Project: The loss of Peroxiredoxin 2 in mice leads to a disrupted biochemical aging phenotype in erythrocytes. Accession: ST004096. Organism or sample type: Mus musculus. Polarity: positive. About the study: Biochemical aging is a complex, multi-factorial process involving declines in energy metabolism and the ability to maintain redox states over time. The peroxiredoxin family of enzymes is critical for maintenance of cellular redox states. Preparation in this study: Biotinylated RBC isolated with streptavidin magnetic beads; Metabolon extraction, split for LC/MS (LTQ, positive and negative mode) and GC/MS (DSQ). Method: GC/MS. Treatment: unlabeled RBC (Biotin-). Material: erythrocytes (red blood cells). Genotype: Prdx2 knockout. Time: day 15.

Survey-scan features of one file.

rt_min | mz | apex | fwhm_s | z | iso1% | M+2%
6.92 | 60.0 | 6.4e4 | 1 | - | - | -
6.92 | 55.2 | 6.3e4 | 2 | - | - | -
6.92 | 113.0 | 2.1e5 | 2 | - | - | -
6.92 | 182.2 | 1.4e5 | 1 | - | - | -
6.92 | 167.2 | 8.6e4 | 1 | - | - | -
6.92 | 213.2 | 8.4e4 | 1 | - | - | -
6.92 | 66.1 | 7.6e4 | 1 | - | - | -
6.92 | 85.0 | 7.2e4 | 2 | - | - | -
6.92 | 128.1 | 6.6e4 | 1 | - | - | -
6.94 | 209.2 | 8.7e4 | 3 | 1 | 21 | -
6.94 | 215.2 | 6.4e4 | 1 | - | - | -
6.96 | 221.0 | 1.0e5 | 1 | - | - | -
6.96 | 120.1 | 6.8e4 | 3 | - | - | -
6.98 | 147.8 | 1.1e5 | 2 | - | - | -
6.98 | 192.2 | 7.7e4 | 4 | - | - | -
6.99 | 66.1 | 7.8e4 | 1 | - | - | -
7.00 | 190.7 | 7.4e4 | 2 | - | - | -
7.01 | 205.8 | 6.3e4 | 5 | - | - | -
7.02 | 267.3 | 7.2e4 | 1 | - | - | -
7.03 | 146.3 | 6.8e4 | 3 | - | - | -
7.03 | 192.3 | 6.4e4 | 2 | - | - | -
7.03 | 131.2 | 6.3e4 | 1 | - | - | -
7.04 | 126.0 | 2.7e5 | 1 | - | - | -
7.04 | 74.1 | 1.3e5 | 3 | - | - | -
7.04 | 59.1 | 9.8e4 | 1 | - | - | -
7.04 | 172.1 | 9.8e4 | 1 | - | - | -
7.04 | 99.9 | 8.2e4 | 2 | - | - | -
7.04 | 86.1 | 6.7e4 | 3 | - | - | -
7.04 | 75.0 | 2.8e5 | 2 | - | - | -
7.04 | 117.1 | 1.3e5 | 2 | - | - | -
7.04 | 115.1 | 1.3e5 | 2 | - | - | -
7.04 | 58.2 | 1.2e5 | 1 | - | - | -
7.04 | 100.2 | 1.1e5 | 1 | - | - | -
7.04 | 126.2 | 9.2e4 | 1 | - | - | -
7.04 | 56.1 | 8.1e4 | 2 | - | - | -
7.05 | 71.5 | 1.1e5 | 1 | - | - | -
7.06 | 209.1 | 9.1e4 | 3 | - | - | -
7.07 | 132.8 | 7.1e4 | 3 | - | - | -
7.07 | 191.0 | 8.9e4 | 3 | - | - | -
7.08 | 69.1 | 1.5e5 | 2 | - | - | -
